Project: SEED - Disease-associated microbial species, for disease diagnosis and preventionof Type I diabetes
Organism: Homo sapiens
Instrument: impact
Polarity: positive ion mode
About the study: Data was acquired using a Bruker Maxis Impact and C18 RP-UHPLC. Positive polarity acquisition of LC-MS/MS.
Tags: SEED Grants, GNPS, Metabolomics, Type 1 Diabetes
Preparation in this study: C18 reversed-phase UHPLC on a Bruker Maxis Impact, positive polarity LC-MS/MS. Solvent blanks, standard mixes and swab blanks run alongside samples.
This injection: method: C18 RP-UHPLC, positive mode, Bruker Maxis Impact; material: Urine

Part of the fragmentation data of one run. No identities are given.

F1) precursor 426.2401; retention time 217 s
{"msms": {"87.0476": 42, "89.0645": 108, "99.0506": 73, "107.0557": 54, "133.0938": 116, "177.1223": 56, "180.1122": 169, "207.0660": 70, "233.0841": 64, "251.0947": 77, "261.1428": 38, "277.1117": 75, "303.1579": 59, "305.1742": 72, "331.1945": 59, "347.1869": 72, "349.2055": 54, "375.2203": 47, "391.2185": 102, "393.2316": 93, "401.2193": 53, "401.7179": 42, "419.2477": 43, "423.2296": 394, "423.7326": 306, "424.2341": 153, "424.2854": 43, "426.2402": 999}}

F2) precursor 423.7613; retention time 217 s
{"msms": {"87.0490": 168, "89.0646": 696, "99.0492": 300, "107.0550": 317, "111.0492": 135, "124.0887": 139, "133.0931": 559, "137.0654": 176, "144.0834": 198, "177.1229": 297, "180.1123": 999, "207.0661": 148, "210.1241": 155, "233.0828": 137, "251.0957": 313, "267.1050": 136, "277.1121": 212, "321.1396": 144, "347.1881": 195, "349.2050": 186, "375.2202": 174, "391.2167": 314, "393.2318": 138, "401.2148": 331, "419.2550": 131, "421.2083": 397, "421.2450": 302, "422.2492": 184}}

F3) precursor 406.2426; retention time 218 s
{"msms": {"89.0651": 154, "133.0938": 148, "144.0853": 47, "161.0745": 26, "163.0375": 29, "166.1009": 17, "174.0835": 25, "177.1230": 86, "181.0488": 19, "189.0545": 26, "196.0972": 37, "207.0666": 69, "218.1124": 37, "221.1514": 23, "233.0841": 63, "240.1265": 28, "251.0952": 93, "262.1416": 21, "277.1128": 75, "321.1414": 33, "365.1710": 21, "381.2190": 50, "381.7214": 46, "403.2340": 207, "403.7360": 304, "404.2365": 81, "404.7365": 23, "406.2426": 999}}

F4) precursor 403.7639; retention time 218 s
{"msms": {"87.0491": 87, "89.0650": 920, "133.0937": 999, "144.0860": 206, "161.0744": 139, "163.0378": 155, "174.0834": 166, "177.1228": 539, "181.0493": 103, "189.0547": 164, "196.0977": 253, "205.1040": 85, "207.0662": 369, "218.1114": 271, "221.1517": 120, "227.1188": 96, "233.0835": 391, "240.1270": 274, "251.0954": 604, "262.1413": 201, "277.1130": 534, "284.1544": 86, "303.1297": 108, "321.1420": 243, "359.2050": 99, "365.1699": 145, "381.2192": 500, "381.7219": 207}}

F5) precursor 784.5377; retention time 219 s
{"msms": {"87.0492": 69, "89.0652": 485, "90.0687": 25, "113.0671": 12, "117.0980": 25, "131.0779": 75, "133.0938": 999, "134.0973": 81, "175.1068": 79, "177.1229": 461, "178.1264": 47, "219.1354": 28, "221.1514": 102, "222.1556": 13, "223.1659": 11, "265.1800": 56, "309.2096": 43, "353.2401": 32, "387.0982": 13, "397.2668": 22, "441.2948": 16, "485.3238": 15, "529.3538": 12, "723.4827": 12, "767.5104": 212, "768.5137": 93, "769.5226": 22, "784.5388": 299}}

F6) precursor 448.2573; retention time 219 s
{"msms": {"89.0655": 60, "99.0499": 45, "133.0944": 55, "149.0683": 34, "207.0675": 31, "233.0910": 88, "234.0961": 41, "235.1027": 35, "251.0954": 51, "261.1473": 23, "277.1136": 35, "303.1614": 30, "305.1761": 36, "331.1928": 27, "347.1889": 46, "349.2069": 56, "375.2204": 37, "391.2181": 59, "393.2337": 58, "419.2530": 40, "423.2313": 39, "423.7361": 26, "435.2467": 68, "437.2636": 45, "445.2491": 334, "445.7505": 218, "446.2514": 69, "448.2576": 999}}

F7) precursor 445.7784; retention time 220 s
{"msms": {"89.0649": 22, "99.0507": 11, "133.0943": 24, "149.0697": 15, "233.0933": 999, "234.0968": 133, "235.1007": 16, "251.0958": 11, "391.2193": 10, "393.2365": 11, "423.2349": 13, "435.2467": 11, "437.2624": 12}}

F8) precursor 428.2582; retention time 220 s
{"msms": {"89.0652": 109, "133.0943": 126, "144.0864": 44, "161.0755": 14, "163.0384": 12, "166.1006": 17, "174.0839": 15, "177.1235": 77, "189.0553": 15, "196.0981": 30, "207.0671": 35, "218.1130": 29, "221.1524": 20, "233.0847": 40, "240.1267": 32, "251.0962": 54, "262.1418": 21, "277.1135": 54, "284.1569": 13, "321.1425": 22, "365.1721": 15, "403.2357": 50, "403.7371": 31, "425.2495": 323, "425.7515": 260, "426.2526": 80, "426.7535": 18, "428.2587": 999}}

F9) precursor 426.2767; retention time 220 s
{"msms": {"87.0494": 80, "89.0653": 834, "133.0942": 999, "134.0979": 83, "144.0863": 235, "161.0752": 116, "163.0381": 99, "166.1011": 77, "174.0841": 122, "177.1234": 534, "189.0557": 114, "196.0978": 234, "207.0671": 288, "218.1129": 251, "221.1525": 137, "233.0842": 332, "240.1276": 272, "251.0961": 444, "262.1423": 215, "277.1131": 428, "284.1566": 122, "303.1307": 99, "321.1422": 201, "365.1719": 122, "381.2210": 85, "403.2355": 502, "403.7362": 166, "409.1995": 83}}

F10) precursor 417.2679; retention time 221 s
{"msms": {"73.0335": 95, "80.0601": 69, "87.0497": 96, "89.0655": 999, "90.0688": 44, "102.0744": 115, "105.0413": 31, "107.0771": 27, "124.0891": 81, "131.0781": 44, "133.0946": 911, "134.0983": 63, "144.0859": 146, "146.1032": 29, "149.0696": 56, "155.1102": 28, "166.0994": 50, "167.0821": 25, "175.1075": 24, "177.1238": 430, "178.1274": 31, "188.1107": 23, "193.0786": 42, "221.1532": 76, "287.1653": 25, "331.1927": 30, "375.2244": 26, "391.2197": 36}}

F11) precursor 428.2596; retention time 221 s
{"msms": {"89.0656": 124, "133.0948": 137, "144.0869": 46, "161.0760": 17, "163.0387": 18, "166.1020": 18, "174.0842": 21, "177.1238": 83, "189.0560": 22, "196.0986": 35, "207.0672": 48, "218.1133": 36, "221.1531": 24, "233.0851": 56, "240.1284": 37, "251.0972": 75, "262.1429": 29, "277.1141": 68, "321.1435": 30, "365.1738": 18, "403.2367": 61, "403.7375": 38, "409.2024": 15, "425.2510": 361, "425.7531": 290, "426.2542": 85, "426.7543": 19, "428.2601": 999}}

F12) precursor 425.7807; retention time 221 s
{"msms": {"89.0656": 919, "102.0745": 84, "133.0947": 999, "134.0982": 91, "144.0866": 233, "161.0750": 74, "163.0385": 81, "166.1017": 114, "174.0848": 117, "177.1242": 518, "189.0564": 100, "196.0991": 189, "207.0678": 240, "218.1140": 239, "221.1530": 118, "233.0852": 297, "240.1281": 235, "251.0970": 400, "262.1425": 174, "277.1142": 396, "284.1572": 94, "303.1332": 82, "321.1437": 173, "365.1729": 100, "381.2227": 74, "403.2369": 375, "403.7390": 173, "409.2025": 72}}

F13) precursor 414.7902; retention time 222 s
{"msms": {"73.0338": 126, "80.0599": 73, "87.0496": 93, "89.0656": 999, "90.0692": 43, "102.0744": 145, "105.0398": 28, "107.0780": 26, "111.0805": 23, "124.0894": 115, "131.0775": 47, "133.0946": 848, "134.0979": 54, "144.0855": 108, "146.1034": 25, "155.1099": 41, "166.0994": 37, "167.0819": 33, "177.1236": 368, "178.1260": 25, "181.0611": 26, "221.1535": 76, "230.0863": 27, "267.0726": 25, "287.1633": 24, "331.1933": 29, "375.2214": 30, "391.2198": 32}}

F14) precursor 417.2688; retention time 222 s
{"msms": {"73.0336": 75, "80.0600": 60, "87.0496": 86, "89.0657": 999, "90.0692": 53, "102.0747": 110, "105.0404": 35, "124.0887": 82, "131.0791": 34, "133.0949": 752, "134.0990": 65, "144.0849": 94, "146.1042": 31, "149.0701": 40, "166.0996": 43, "167.0816": 97, "177.1240": 353, "178.1283": 36, "181.0618": 52, "193.0782": 34, "221.1537": 64, "229.0900": 43, "233.0951": 34, "247.1015": 72, "261.1480": 38, "293.1704": 36, "331.1950": 36, "391.2211": 32}}

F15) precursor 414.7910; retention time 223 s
{"msms": {"73.0340": 147, "80.0599": 151, "87.0493": 144, "89.0658": 999, "90.0693": 80, "102.0747": 179, "103.0452": 90, "105.0405": 62, "124.0894": 101, "131.0789": 60, "133.0949": 904, "134.0988": 61, "136.0841": 43, "144.0853": 102, "167.0827": 113, "168.1131": 62, "177.1245": 447, "181.0614": 94, "199.1086": 55, "221.1503": 59, "231.1293": 62, "233.0944": 75, "261.1489": 47, "291.1546": 57, "293.1660": 44, "331.1967": 54, "375.2277": 46, "413.2769": 69}}

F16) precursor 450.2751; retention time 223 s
{"msms": {"89.0658": 79, "133.0949": 95, "134.0984": 8, "144.0867": 41, "166.1016": 17, "174.0844": 9, "177.1244": 61, "189.0564": 8, "196.0991": 17, "207.0681": 19, "218.1138": 22, "221.1535": 16, "233.0860": 22, "240.1284": 20, "251.0975": 32, "262.1437": 17, "277.1148": 32, "284.1575": 9, "321.1442": 13, "365.1743": 10, "409.2038": 7, "425.2516": 38, "425.7540": 18, "447.2664": 332, "447.7683": 208, "448.2689": 68, "448.7692": 16, "450.2754": 999}}

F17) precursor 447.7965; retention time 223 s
{"msms": {"87.0495": 59, "89.0657": 759, "102.0747": 85, "124.0891": 80, "131.0789": 55, "133.0948": 999, "134.0981": 75, "144.0869": 284, "166.1014": 120, "174.0846": 63, "177.1243": 539, "178.1276": 52, "196.0993": 127, "207.0677": 131, "218.1140": 154, "221.1536": 128, "233.0858": 173, "240.1284": 180, "251.0976": 221, "262.1432": 113, "277.1149": 235, "284.1580": 68, "321.1445": 106, "365.1723": 67, "403.2379": 51, "409.2017": 52, "425.2516": 301, "425.7537": 124}}

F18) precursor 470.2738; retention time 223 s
{"msms": {"89.0658": 155, "99.0503": 41, "121.0364": 49, "133.0947": 169, "144.0858": 55, "166.1008": 32, "177.1248": 66, "182.1048": 51, "185.0947": 40, "233.0873": 35, "251.0997": 44, "261.1281": 57, "277.1188": 40, "345.2019": 65, "347.1968": 206, "348.1932": 36, "349.2067": 50, "391.2209": 41, "393.2349": 46, "419.2555": 32, "435.2545": 51, "437.2674": 49, "445.2492": 37, "447.2647": 50, "467.2661": 307, "467.7669": 181, "468.2735": 96, "470.2748": 999}}

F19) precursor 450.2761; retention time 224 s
{"msms": {"89.0658": 98, "133.0950": 110, "144.0872": 39, "163.0393": 9, "166.1017": 17, "174.0852": 10, "177.1245": 68, "189.0566": 12, "196.0992": 19, "207.0686": 21, "218.1146": 24, "221.1537": 18, "233.0858": 31, "240.1289": 24, "251.0977": 37, "262.1438": 18, "277.1149": 40, "284.1579": 10, "321.1440": 16, "365.1735": 11, "409.2031": 9, "425.2525": 44, "425.7543": 23, "447.2673": 351, "447.7689": 216, "448.2696": 70, "448.7708": 17, "450.2762": 999}}

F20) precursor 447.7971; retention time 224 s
{"msms": {"87.0501": 58, "89.0660": 797, "102.0749": 82, "124.0896": 64, "131.0792": 53, "133.0951": 999, "134.0985": 70, "144.0873": 260, "166.1017": 109, "174.0853": 85, "177.1247": 529, "178.1277": 53, "189.0566": 74, "196.1003": 134, "207.0688": 143, "218.1148": 151, "221.1540": 130, "233.0862": 198, "240.1290": 160, "251.0979": 258, "262.1439": 148, "277.1152": 275, "284.1583": 74, "321.1445": 120, "365.1736": 79, "409.2048": 61, "425.2525": 311, "425.7542": 149}}

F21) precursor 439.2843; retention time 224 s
{"msms": {"73.0339": 75, "80.0602": 70, "87.0500": 85, "89.0660": 911, "90.0692": 47, "102.0747": 128, "124.0895": 92, "131.0784": 44, "133.0953": 999, "134.0988": 63, "144.0867": 145, "146.1043": 28, "155.1101": 33, "166.1004": 60, "175.1086": 26, "177.1248": 448, "178.1283": 49, "188.1128": 27, "193.0791": 44, "199.1080": 28, "221.1537": 100, "287.1653": 27, "331.1960": 30, "375.2249": 32, "391.2195": 36, "419.2557": 27, "435.2503": 31, "437.2711": 49}}

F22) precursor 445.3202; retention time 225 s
{"msms": {"87.0507": 69, "89.0660": 835, "102.0750": 84, "124.0898": 74, "133.0952": 999, "134.0988": 63, "144.0872": 258, "163.0390": 55, "166.1021": 97, "174.0850": 82, "177.1246": 519, "189.0568": 55, "196.0997": 148, "207.0684": 155, "218.1149": 169, "221.1534": 132, "233.0858": 196, "240.1283": 185, "251.0976": 230, "262.1440": 166, "277.1151": 284, "284.1586": 78, "321.1456": 115, "365.1740": 81, "403.2386": 60, "409.2030": 57, "425.2525": 318, "425.7545": 142}}

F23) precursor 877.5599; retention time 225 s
{"msms": {"89.0658": 10, "133.0951": 21, "177.1248": 8, "873.6080": 5, "874.6114": 6, "877.5603": 999}}

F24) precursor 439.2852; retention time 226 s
{"msms": {"73.0345": 107, "80.0606": 61, "87.0502": 94, "89.0661": 999, "90.0698": 62, "102.0751": 106, "107.0777": 32, "111.0816": 30, "124.0901": 79, "131.0793": 59, "133.0954": 838, "134.0987": 57, "144.0873": 140, "155.1108": 28, "166.1001": 50, "177.1249": 346, "178.1286": 32, "193.0797": 52, "199.1097": 37, "221.1545": 92, "261.1471": 32, "287.1661": 29, "301.1169": 92, "331.1926": 29, "347.1927": 30, "391.2208": 31, "419.2552": 34, "437.2801": 133}}

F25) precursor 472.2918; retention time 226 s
{"msms": {"89.0660": 62, "133.0955": 85, "134.0999": 6, "144.0876": 39, "166.1019": 21, "177.1251": 54, "188.1168": 7, "196.1000": 9, "207.0686": 10, "218.1145": 11, "221.1542": 17, "233.0865": 13, "240.1294": 13, "251.0983": 18, "262.1446": 11, "277.1162": 18, "284.1584": 6, "321.1456": 8, "365.1760": 5, "447.2686": 22, "447.7718": 13, "469.2832": 247, "469.7848": 163, "470.2858": 55, "470.7863": 13, "472.2922": 999}}

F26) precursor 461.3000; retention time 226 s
{"msms": {"73.0342": 67, "80.0608": 70, "87.0503": 84, "89.0661": 878, "90.0697": 40, "102.0750": 130, "111.0804": 27, "124.0895": 109, "131.0796": 58, "133.0954": 999, "134.0988": 69, "144.0870": 183, "146.1049": 41, "155.1110": 50, "166.1013": 67, "175.1091": 30, "177.1250": 475, "178.1283": 40, "188.1147": 27, "193.0793": 47, "221.1543": 110, "287.1677": 24, "331.1964": 25, "375.2255": 31, "391.2233": 27, "419.2564": 27, "435.2513": 30, "461.2935": 24}}

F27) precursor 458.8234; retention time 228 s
{"msms": {"73.0345": 78, "80.0611": 63, "87.0504": 75, "89.0664": 932, "90.0700": 39, "102.0753": 133, "107.0774": 23, "111.0816": 26, "124.0904": 95, "131.0795": 53, "133.0957": 999, "134.0992": 62, "144.0878": 154, "146.1052": 44, "155.1109": 41, "166.1014": 61, "175.1101": 26, "177.1254": 448, "178.1287": 27, "221.1551": 103, "287.1683": 22, "305.1785": 22, "331.1975": 28, "375.2254": 32, "391.2226": 23, "419.2561": 26, "435.2541": 30, "457.2711": 30}}

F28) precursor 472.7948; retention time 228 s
{"msms": {"89.0663": 152, "133.0958": 174, "134.0995": 18, "144.0876": 68, "166.1026": 27, "177.1255": 111, "188.1179": 10, "207.0695": 12, "221.1550": 27, "233.0867": 13, "251.0986": 21, "277.1167": 19, "447.1299": 20, "447.7713": 25, "469.2838": 28, "469.7856": 247, "470.2867": 123, "470.7879": 28, "471.2835": 24, "472.7952": 999}}

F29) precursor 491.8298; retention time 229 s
{"msms": {"80.0607": 42, "87.0506": 65, "89.0666": 739, "90.0701": 43, "102.0753": 74, "124.0903": 80, "131.0800": 59, "133.0960": 999, "134.0994": 73, "144.0881": 351, "155.1115": 43, "166.1031": 178, "177.1257": 577, "178.1296": 61, "188.1180": 69, "196.1006": 58, "207.0702": 52, "218.1158": 73, "221.1554": 154, "233.0877": 73, "240.1304": 90, "251.0992": 93, "262.1456": 67, "277.1171": 120, "321.1477": 58, "469.2856": 172, "469.7872": 72}}

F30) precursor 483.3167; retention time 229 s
{"msms": {"73.0344": 52, "80.0607": 54, "87.0506": 74, "89.0666": 791, "90.0699": 44, "102.0753": 120, "124.0904": 117, "131.0795": 46, "133.0960": 999, "134.0997": 79, "144.0879": 199, "146.1052": 47, "155.1117": 53, "166.1027": 86, "175.1094": 28, "177.1259": 513, "178.1292": 50, "188.1164": 36, "193.0800": 41, "199.1095": 25, "221.1552": 125, "287.1681": 25, "331.1983": 28, "375.2281": 25, "419.2563": 26, "435.2523": 28, "479.2856": 36, "481.2975": 33}}
